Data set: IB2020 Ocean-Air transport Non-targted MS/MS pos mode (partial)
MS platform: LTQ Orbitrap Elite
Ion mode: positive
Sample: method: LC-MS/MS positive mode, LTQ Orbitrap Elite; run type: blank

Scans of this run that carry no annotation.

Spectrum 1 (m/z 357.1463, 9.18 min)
357.146 100
296.294 20
194.096 1
105.039 1

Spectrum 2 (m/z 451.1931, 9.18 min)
446.150 100
428.138 38
423.130 31
351.291 6
348.183 14
325.040 7
296.297 6
276.320 7
247.099 6
233.083 7
230.055 6
121.959 7
62.093 5

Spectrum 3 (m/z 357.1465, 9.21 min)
357.146 100
346.143 1
336.114 1
311.219 1
296.294 12
245.092 1
230.809 1
114.032 1
91.912 1
66.064 1

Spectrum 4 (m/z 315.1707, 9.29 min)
315.171 100
186.165 4
171.089 7
170.085 92
155.112 4
154.108 50
153.102 4
114.961 4

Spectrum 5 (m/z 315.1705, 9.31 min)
315.170 100
186.165 3
170.085 65
154.108 33
153.102 3
114.961 3

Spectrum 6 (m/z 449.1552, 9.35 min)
449.155 14
444.149 75
426.139 100
421.134 78
408.126 12
403.122 22
383.097 7

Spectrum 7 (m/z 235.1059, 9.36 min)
235.106 100
179.106 8
151.039 46
111.053 17

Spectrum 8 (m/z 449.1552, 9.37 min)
449.154 15
444.149 77
426.138 100
421.133 84
408.127 12
403.122 23
383.096 5

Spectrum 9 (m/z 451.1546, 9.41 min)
451.156 12
446.149 100
428.138 45
423.133 54
410.125 7
405.122 9
348.182 10
327.055 6
325.040 7
313.040 7
288.138 13
260.106 9
247.099 17
246.091 42
245.083 7
233.083 30
232.075 18
207.031 7

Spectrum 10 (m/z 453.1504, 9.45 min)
448.146 97
443.140 15
430.134 34
425.129 100
369.082 20
355.066 33
341.051 16
327.036 16
313.019 47
301.019 25
290.134 16
289.125 13
248.086 35
235.078 29
234.070 70
232.074 13
221.063 28
220.055 45

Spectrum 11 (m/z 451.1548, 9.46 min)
446.149 64
441.143 9
428.139 26
423.133 100
405.122 13
367.085 15
325.039 10
313.039 10
311.024 32
299.024 17
288.138 16
287.130 11
246.091 17
233.083 13
232.075 56
231.068 8
219.067 23
218.060 32

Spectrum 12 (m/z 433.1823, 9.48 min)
428.479 14
423.169 37
415.272 100
414.868 12
405.162 84
381.043 11
353.135 12
319.186 18
206.852 12
162.106 11
79.101 13
52.939 12

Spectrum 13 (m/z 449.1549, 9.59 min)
444.150 8
426.138 12
421.133 100
403.122 40
385.110 4
383.096 23

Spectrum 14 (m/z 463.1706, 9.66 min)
463.170 10
458.165 74
440.154 84
435.149 100
422.141 13
417.138 18
397.112 19
341.051 5
299.005 5

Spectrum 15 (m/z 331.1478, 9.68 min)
331.147 100
234.114 11
202.142 68
186.165 36
179.053 39
170.085 38
164.001 54
154.108 29
145.990 18

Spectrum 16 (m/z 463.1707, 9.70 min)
463.168 9
458.165 58
440.154 63
435.149 100
422.143 8
417.138 25
397.113 12

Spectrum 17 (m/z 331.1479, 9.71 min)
331.146 100
261.219 5
252.115 5
234.115 7
202.142 61
186.164 30
179.053 39
175.016 7
170.085 50
164.001 46
154.108 25
145.991 15
139.025 4
119.879 4
114.961 4
104.940 5
82.110 5
67.058 7

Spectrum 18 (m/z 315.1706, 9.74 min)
315.170 100
186.164 3
170.085 62
154.108 34
153.102 3
114.961 3

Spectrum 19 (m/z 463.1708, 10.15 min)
458.165 7
440.155 10
435.149 100
417.138 50
399.126 9
397.112 14
381.114 5

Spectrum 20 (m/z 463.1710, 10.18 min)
458.165 8
440.153 11
435.148 100
417.138 58
399.127 10
397.112 16
381.114 6

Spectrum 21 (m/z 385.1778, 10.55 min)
385.292 11
385.177 100
384.326 2
384.279 1

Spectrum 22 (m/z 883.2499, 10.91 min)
563.504 90
400.476 89
283.264 100
214.043 92
171.169 98
146.924 92
102.924 88
61.021 86

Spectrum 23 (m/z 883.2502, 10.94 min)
715.532 88
667.305 83
584.197 97
523.043 93
287.188 100
270.166 99
199.006 89
153.110 96
149.986 89
54.084 77

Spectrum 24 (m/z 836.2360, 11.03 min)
361.026 48
360.028 26
359.059 27
359.033 26
358.067 33
357.067 100
356.070 50
355.068 54
302.059 22
301.059 79
300.062 50
299.061 81
241.092 48
240.095 38
239.094 85
225.043 25
167.055 66
91.057 37

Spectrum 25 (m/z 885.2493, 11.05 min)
695.329 87
616.512 98
574.117 92
282.756 99
260.257 94
159.990 86
138.169 100
120.099 82
112.111 84
90.095 73
61.033 84

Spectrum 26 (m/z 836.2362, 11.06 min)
361.026 47
360.027 26
359.058 26
359.034 25
358.067 38
357.067 100
356.069 53
355.069 51
302.060 23
301.059 82
300.061 50
299.061 77
241.091 52
240.095 40
239.095 85
225.043 27
167.055 66
91.057 39

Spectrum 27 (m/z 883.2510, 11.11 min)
827.460 79
574.913 96
502.913 88
447.948 80
439.987 100
369.850 83
329.210 77
311.223 85
293.193 98
260.779 86
145.851 76
138.174 72
72.047 75
52.972 64

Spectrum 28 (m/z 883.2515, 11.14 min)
690.011 84
502.405 83
457.238 82
371.084 81
365.979 86
339.167 91
292.011 100
166.918 74
142.161 83
120.977 83

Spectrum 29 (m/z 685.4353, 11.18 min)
685.435 100
670.410 1

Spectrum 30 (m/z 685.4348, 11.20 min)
685.434 100
670.413 1

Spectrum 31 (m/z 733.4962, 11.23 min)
477.314 5
431.672 5
169.046 8
70.048 13
69.044 100

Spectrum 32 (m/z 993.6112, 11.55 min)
993.609 100
881.473 1
797.471 2
736.423 4
735.420 5
682.383 3
681.381 10
536.325 5
535.322 17
482.277 4
481.276 16
476.311 2
401.216 3
313.237 7
201.112 4
183.102 2
155.032 2
147.065 1

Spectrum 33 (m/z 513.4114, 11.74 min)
513.416 100
434.285 3
385.974 3
385.177 3
318.044 3
284.268 3
225.834 4
177.112 4
163.986 3
137.983 3
133.085 12
131.161 3
119.027 4
102.890 3
89.059 11
81.104 3
71.996 3
53.019 3

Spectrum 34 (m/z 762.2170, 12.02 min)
417.034 18
363.024 19
362.026 27
361.026 69
360.028 29
359.028 25
357.066 18
302.059 26
301.059 100
300.062 56
299.061 73
241.092 26
239.094 36
225.043 17
169.052 23
167.055 63
149.044 19
91.057 40

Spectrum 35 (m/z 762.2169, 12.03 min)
363.023 21
362.026 30
361.025 75
360.028 33
359.027 24
357.067 22
346.973 20
303.056 20
302.059 29
301.058 100
300.062 57
299.061 77
241.091 28
240.095 20
239.094 40
169.051 26
167.055 64
91.057 39

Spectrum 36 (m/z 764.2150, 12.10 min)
419.029 18
364.024 17
363.023 49
362.025 49
361.025 62
303.056 52
302.059 51
301.058 100
300.060 33
299.062 34
241.091 32
239.094 24
227.039 23
225.044 18
169.051 35
168.055 17
167.055 45
91.057 46

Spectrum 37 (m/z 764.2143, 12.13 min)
419.031 20
363.024 56
362.025 35
361.025 53
357.067 19
303.056 46
302.060 56
301.059 100
300.062 37
299.060 42
241.091 35
240.096 18
239.096 23
227.040 23
169.051 37
168.055 21
167.055 58
91.057 34

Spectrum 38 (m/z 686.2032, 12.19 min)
431.085 13
420.993 11
361.026 100
360.028 43
359.028 90
357.067 32
356.069 11
355.069 29
301.057 11
299.061 21
285.008 11
241.092 15
240.096 15
239.094 48
225.043 32
167.055 35
149.045 12
91.057 47

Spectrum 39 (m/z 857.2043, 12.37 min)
857.203 100
683.200 2
344.035 2
319.190 2
272.986 2
257.148 2
237.983 2
210.201 2
170.943 2
152.891 2
133.951 2
90.082 2
68.958 2

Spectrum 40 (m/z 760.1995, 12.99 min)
758.681 4
389.684 4
373.080 19
371.101 7
359.028 42
355.069 100
303.021 12
299.061 94
286.988 7
285.008 22
281.052 13
268.978 13
225.043 21
223.063 55
167.056 10
114.073 6
91.057 25

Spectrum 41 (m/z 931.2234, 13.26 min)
931.221 100
845.777 4
795.477 4
567.194 4
475.183 4
445.196 4
399.143 3
398.821 4
366.786 4
359.199 6
286.050 4
271.039 4
182.835 6
131.971 3
131.834 4
130.926 4
80.980 4
65.946 4

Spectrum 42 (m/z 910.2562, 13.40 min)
363.022 19
362.025 30
361.025 100
360.029 55
359.028 77
357.066 59
356.069 35
355.068 37
301.059 55
300.061 43
299.061 62
241.092 36
240.095 38
239.095 80
227.040 23
225.042 48
167.055 58
91.057 38

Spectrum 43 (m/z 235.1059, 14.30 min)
235.106 100
229.926 2
151.039 45
131.974 4
113.964 3
111.053 18

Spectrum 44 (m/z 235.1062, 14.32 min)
235.105 100
151.039 49
131.974 3
113.963 2
111.053 17

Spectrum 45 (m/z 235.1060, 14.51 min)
235.106 100
151.039 45
131.974 3
111.053 17

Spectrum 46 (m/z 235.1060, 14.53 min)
235.105 100
229.926 2
151.039 45
131.973 3
111.053 16

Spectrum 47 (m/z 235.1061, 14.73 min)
235.105 100
151.039 44
131.974 2
111.053 18

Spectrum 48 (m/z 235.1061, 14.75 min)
235.105 100
229.927 2
151.039 44
111.053 19

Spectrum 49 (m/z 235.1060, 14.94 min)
235.106 100
229.928 2
151.039 48
131.974 3
111.053 16
